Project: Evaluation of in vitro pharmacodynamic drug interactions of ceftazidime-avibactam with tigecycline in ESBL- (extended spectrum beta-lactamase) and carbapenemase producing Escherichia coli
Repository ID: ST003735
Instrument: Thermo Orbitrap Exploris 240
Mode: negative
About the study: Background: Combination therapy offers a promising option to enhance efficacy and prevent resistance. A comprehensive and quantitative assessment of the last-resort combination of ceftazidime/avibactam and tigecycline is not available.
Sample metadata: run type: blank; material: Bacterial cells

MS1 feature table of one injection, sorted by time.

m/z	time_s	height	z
136.8633	53	1.9e5	-
321.1014	53	1.3e5	-
321.0050	53	1.1e5	-
261.1344	53	1.1e5	-
243.0276	53	1.0e5	-
202.0265	53	8.3e4	-
185.1185	53	7.9e4	-
165.0228	53	7.7e4	-
297.1111	53	5.2e4	-
180.9237	53	5.1e4	-
127.8974	53	4.7e4	-
240.1011	53	4.4e4	-
213.1134	53	3.2e4	-
159.0665	53	2.9e4	-
116.9072	54	1.5e6	-
201.0257	54	6.8e5	1
134.8948	54	6.1e5	-
171.8320	54	2.0e5	-
306.0767	54	1.4e5	-
102.0561	54	1.0e5	-
125.9005	54	8.7e4	-
172.8302	54	5.0e4	-
188.0929	54	3.1e4	-
293.0286	54	2.6e4	-
141.0171	55	1.6e6	-
167.8368	55	6.1e5	-
169.8338	55	5.3e5	-
250.9817	55	3.6e5	-
217.0032	55	3.1e5	-
163.8405	55	2.9e5	-
165.8375	55	2.9e5	-
133.9919	55	2.1e5	-
171.8320	55	2.1e5	-
136.8918	55	1.8e5	-
220.9711	55	1.7e5	-
252.9787	55	1.3e5	-
170.8334	55	9.3e4	-
96.9698	55	9.0e4	-
135.8949	55	6.3e4	-
268.9014	55	6.3e4	-
